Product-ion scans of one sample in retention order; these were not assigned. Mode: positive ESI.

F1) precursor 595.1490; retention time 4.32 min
mz,intensity
337.072,11
355.083,25
379.085,23
409.088,24
421.096,10
427.099,26
439.103,29
457.111,100
458.121,22
475.119,33
481.113,21
499.123,17
511.121,19
523.121,15
541.133,23
559.146,34
560.139,12
577.162,22

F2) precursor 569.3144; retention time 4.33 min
mz,intensity
123.093,6
135.098,5
189.142,5
208.136,6
232.149,10
267.161,100
267.238,5
268.160,26
269.185,5
281.145,5
285.168,8

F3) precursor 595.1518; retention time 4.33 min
mz,intensity
355.080,18
379.086,17
409.095,18
421.092,20
427.102,19
439.103,18
457.113,100
458.117,20
475.122,33
481.113,10
499.128,11
511.119,13
523.130,16
529.131,10
541.137,23
559.143,29
577.154,21
578.162,11

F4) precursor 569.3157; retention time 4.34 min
mz,intensity
208.149,4
232.148,11
233.156,10
249.145,8
267.158,100
268.156,21
269.165,5
285.166,4

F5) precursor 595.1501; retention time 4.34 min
mz,intensity
325.070,12
355.082,21
379.078,23
409.089,27
421.096,14
427.100,21
439.106,31
457.114,100
458.115,22
475.124,40
481.113,17
499.127,22
511.122,17
523.133,15
541.139,28
559.139,42
577.160,33
578.176,10

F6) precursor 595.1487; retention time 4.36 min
mz,intensity
325.069,12
355.082,18
379.082,24
409.093,30
421.089,12
427.100,24
439.102,33
457.113,100
458.117,27
475.126,34
481.119,24
499.125,22
511.121,20
523.121,15
541.132,26
559.146,32
560.151,12
577.155,28

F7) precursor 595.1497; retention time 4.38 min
mz,intensity
355.079,15
379.081,19
409.089,21
421.092,12
427.102,21
439.101,24
457.113,100
458.116,23
475.122,28
481.114,13
499.125,19
511.124,19
523.120,14
541.131,23
559.145,33
560.149,10
577.155,27
578.153,10

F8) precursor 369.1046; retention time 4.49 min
mz,intensity
117.034,5
145.027,25
177.054,100
178.061,10

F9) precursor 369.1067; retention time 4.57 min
mz,intensity
117.030,4
145.029,21
177.055,100
178.058,12

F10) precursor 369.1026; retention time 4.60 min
mz,intensity
145.028,22
177.055,100
178.058,19

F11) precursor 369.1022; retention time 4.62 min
mz,intensity
145.027,20
177.055,100
178.059,12

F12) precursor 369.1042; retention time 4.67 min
mz,intensity
145.028,20
177.054,100
178.058,10

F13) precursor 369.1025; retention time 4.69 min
mz,intensity
145.028,20
177.055,100
178.058,11

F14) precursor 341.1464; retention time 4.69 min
mz,intensity
93.069,6
121.101,4
145.027,31
147.045,6
177.055,100
178.053,12
217.122,7

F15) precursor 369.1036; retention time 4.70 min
mz,intensity
145.028,20
177.055,100
178.057,12

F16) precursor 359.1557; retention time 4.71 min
mz,intensity
81.069,19
93.070,14
95.081,4
121.101,19
149.097,100
150.103,14
167.109,7
177.052,5

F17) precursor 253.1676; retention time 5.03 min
mz,intensity
85.064,58
93.068,31
105.070,41
107.086,21
119.085,21
131.085,100
133.101,63
145.103,24
147.115,36
157.102,58
159.114,53
171.116,19
173.132,65
174.135,24
175.108,61
175.147,83
199.147,46
217.155,61

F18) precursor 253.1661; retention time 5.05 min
mz,intensity
85.065,47
93.069,24
95.086,27
105.069,55
119.085,32
123.081,29
131.085,96
133.100,76
147.119,32
157.103,45
159.117,87
171.117,22
173.131,88
174.139,21
175.112,48
175.148,100
199.145,42
217.157,42

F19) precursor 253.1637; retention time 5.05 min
mz,intensity
85.065,41
93.070,18
105.069,57
107.084,31
119.086,37
123.080,18
131.085,97
133.102,75
157.100,79
158.102,18
159.115,80
173.131,58
174.136,18
175.110,55
175.147,100
176.149,21
199.147,35
217.156,43

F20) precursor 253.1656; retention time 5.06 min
mz,intensity
85.065,71
93.068,24
105.069,62
107.085,33
119.088,33
123.082,30
131.084,73
133.101,55
143.084,25
147.117,38
157.100,82
159.117,99
171.117,27
173.132,65
175.111,55
175.148,100
199.147,38
217.162,34

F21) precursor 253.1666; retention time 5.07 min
mz,intensity
81.069,27
85.064,59
93.067,24
105.070,61
119.085,35
131.086,100
133.102,72
142.074,21
147.113,25
157.102,59
159.115,80
171.117,27
173.134,81
175.110,65
175.148,87
176.147,22
199.147,46
217.156,49

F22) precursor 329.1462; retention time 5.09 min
mz,intensity
79.056,18
81.035,9
81.071,19
85.031,7
93.033,10
93.072,13
97.030,6
105.082,6
111.044,11
121.104,15
125.056,6
127.040,6
139.112,10
149.098,100
150.095,10
167.105,7
291.103,6
293.134,5

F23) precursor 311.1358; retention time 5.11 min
mz,intensity
69.033,19
79.056,29
81.034,15
85.026,12
93.034,7
93.069,69
94.074,7
97.028,10
105.062,5
107.044,5
107.083,7
109.027,8
111.045,8
121.102,28
131.090,12
149.096,100
150.097,7
167.106,17

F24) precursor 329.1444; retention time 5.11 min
mz,intensity
69.032,5
79.055,14
81.033,7
81.070,15
85.027,9
93.070,29
95.084,8
97.030,7
109.023,6
111.046,11
121.101,31
122.100,9
125.059,6
127.038,7
145.069,6
149.096,100
150.099,15
167.109,11

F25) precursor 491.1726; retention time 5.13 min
mz,intensity
79.054,9
93.071,9
107.053,7
121.100,12
121.125,8
127.039,7
135.042,57
147.045,10
147.071,12
149.096,100
150.098,7
163.037,23
167.107,9
181.052,34
181.125,7
183.061,8
293.133,17
311.149,10

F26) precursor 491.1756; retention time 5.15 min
mz,intensity
79.053,11
93.070,19
107.050,17
121.099,9
124.005,10
135.046,52
136.048,9
145.047,15
147.040,31
149.095,100
149.134,11
150.098,16
163.042,12
167.105,18
181.049,35
293.132,31
294.142,11
311.149,14

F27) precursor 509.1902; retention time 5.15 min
mz,intensity
109.027,4
111.045,5
121.101,6
127.040,5
135.042,12
149.096,100
150.096,11
163.039,4
167.108,21
181.051,9
293.139,18
311.147,29
312.165,6

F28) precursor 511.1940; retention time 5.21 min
mz,intensity
93.073,5
99.051,4
111.042,5
121.101,8
123.043,12
129.065,4
145.049,4
149.096,100
150.098,11
165.059,4
165.087,4
167.105,30
293.139,20
311.149,30
312.149,7

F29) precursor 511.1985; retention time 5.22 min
mz,intensity
93.069,6
97.030,4
107.052,4
111.047,8
121.106,7
123.043,7
127.038,6
147.043,7
149.096,100
150.099,14
165.057,10
167.108,13
168.114,4
183.062,5
293.134,24
294.133,5
311.153,31
312.156,12

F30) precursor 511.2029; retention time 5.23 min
mz,intensity
81.068,4
93.069,6
111.046,6
121.098,10
123.048,8
127.036,7
145.041,5
147.046,6
149.096,100
150.098,18
165.056,5
167.112,12
183.078,5
293.135,32
294.137,7
311.148,34
312.154,9
313.138,4

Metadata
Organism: Eremophila scoparia
Mass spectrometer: micrOTOF-Q II
Preparation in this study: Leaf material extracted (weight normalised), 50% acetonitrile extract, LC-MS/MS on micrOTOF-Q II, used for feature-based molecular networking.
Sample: material: leaf extract; phylogenetic clade: h3; setting: eremean
Study: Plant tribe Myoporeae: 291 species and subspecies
